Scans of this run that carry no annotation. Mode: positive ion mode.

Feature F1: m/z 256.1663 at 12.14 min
239.1428;999 / 163.0753;606 / 154.9769;343 / 256.1659;340 / 105.0341;230 / 113.9510;180 / 127.0874;150 / 214.1538;136 / 133.0862;81 / 89.0618;58 / 84.0823;54 / 59.0528;53 / 195.9533;52 / 215.0327;50

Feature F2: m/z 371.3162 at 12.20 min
371.3116;999 / 88.1133;421 / 129.0550;328 / 354.3713;284 / 59.0636;195 / 102.1286;147 / 259.1902;133 / 111.0441;107 / 241.1756;101 / 147.0636;89 / 354.2126;79 / 116.1446;74 / 284.1933;56 / 101.0591;55

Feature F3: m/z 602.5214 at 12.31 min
88.1134;999 / 417.2601;178 / 416.2573;74 / 525.2212;73 / 585.4474;63 / 133.0857;43 / 415.2531;42

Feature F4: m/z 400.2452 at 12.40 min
88.1133;999 / 400.2494;567 / 383.2776;88 / 271.1541;63 / 382.3195;39 / 74.0980;33

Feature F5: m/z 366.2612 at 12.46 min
279.0933;999 / 88.1130;868 / 366.2621;241 / 201.0464;91 / 331.2527;70 / 349.2862;49 / 223.1089;43 / 324.1945;32

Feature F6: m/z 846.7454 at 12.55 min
846.7533;999 / 549.4891;257 / 547.4690;201 / 759.5694;159 / 601.5185;152 / 573.4821;56 / 575.5031;53 / 829.7338;50 / 184.0732;26 / 788.6012;24 / 551.4987;21 / 758.5976;15 / 787.5991;14 / 603.5346;13

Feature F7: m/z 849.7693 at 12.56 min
849.7699;999 / 576.5057;164 / 550.4909;149 / 549.4872;87 / 604.5366;75 / 552.5031;70 / 762.5950;68 / 575.5045;57 / 578.5275;44 / 603.5330;31 / 551.4957;26 / 577.5203;22 / 832.7516;13 / 551.5219;9

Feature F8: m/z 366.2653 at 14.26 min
279.0927;999 / 88.1121;839 / 366.2644;267 / 201.0459;107 / 331.2528;65 / 223.1093;32

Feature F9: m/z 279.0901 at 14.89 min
279.0930;999 / 149.0228;866 / 88.1133;496 / 201.0460;422 / 98.9755;372 / 158.9960;278 / 159.0328;150 / 219.0531;109 / 205.0862;95 / 219.0894;42 / 173.0509;37 / 121.0279;34 / 219.0174;32

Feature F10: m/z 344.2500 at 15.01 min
327.0782;999 / 327.0079;261 / 327.2019;153 / 98.9850;110 / 251.0000;103 / 174.9920;96 / 88.1131;66 / 215.0257;55 / 251.0470;33

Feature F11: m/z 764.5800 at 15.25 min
764.5742;999 / 617.1783;220 / 579.5358;178 / 102.1294;80 / 616.1664;29 / 467.4050;21 / 616.1959;20 / 623.5150;18 / 184.0751;16 / 547.4647;15 / 705.4980;13 / 623.4885;12 / 519.4507;11 / 88.1140;8

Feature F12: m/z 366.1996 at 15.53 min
279.0927;999 / 88.1131;616 / 366.1988;377 / 201.0457;101 / 223.1069;54 / 331.2511;46 / 349.2582;34

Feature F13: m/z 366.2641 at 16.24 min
279.0934;999 / 88.1129;763 / 366.2659;255 / 201.0458;101 / 331.2557;67 / 223.1076;39 / 282.1836;34 / 324.1918;30

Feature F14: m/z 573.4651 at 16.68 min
573.4628;999 / 59.0635;165 / 513.1855;19 / 513.8972;10 / 455.2249;9 / 88.1137;8 / 372.2363;6

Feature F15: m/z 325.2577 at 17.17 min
88.1135;999 / 264.9880;254 / 238.1552;179 / 208.1705;137 / 308.2599;123 / 242.1846;119 / 223.1103;98 / 265.1598;75 / 222.9763;71 / 224.1115;69 / 308.1634;67 / 266.1860;65 / 224.1396;62 / 84.0826;60

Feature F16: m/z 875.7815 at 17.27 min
875.7889;999 / 576.5079;151 / 602.5229;128 / 578.5226;120 / 575.5023;80 / 788.6105;73 / 577.5201;67 / 601.5166;59 / 858.7645;34 / 787.5988;10 / 604.5356;10 / 690.6396;10

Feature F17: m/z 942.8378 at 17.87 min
88.1144;999 / 617.1968;421

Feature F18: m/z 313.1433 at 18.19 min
149.0227;999 / 91.0555;788 / 313.1446;507 / 205.0854;254 / 239.0708;51

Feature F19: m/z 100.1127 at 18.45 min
100.1139;999 / 55.0580;883 / 83.0878;719

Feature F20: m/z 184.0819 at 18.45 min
82.9986;999 / 124.0262;752 / 101.0085;622 / 143.0557;523 / 101.1086;396 / 59.0639;296 / 143.0371;184 / 184.0792;179 / 84.0809;156 / 142.0345;92 / 143.0178;69 / 142.0572;69 / 125.0295;65 / 83.0187;53

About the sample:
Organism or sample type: Homo sapiens
This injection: method: positive mode; material: postmortem serum; clinical group: Sudden Infant Death Syndrome
Data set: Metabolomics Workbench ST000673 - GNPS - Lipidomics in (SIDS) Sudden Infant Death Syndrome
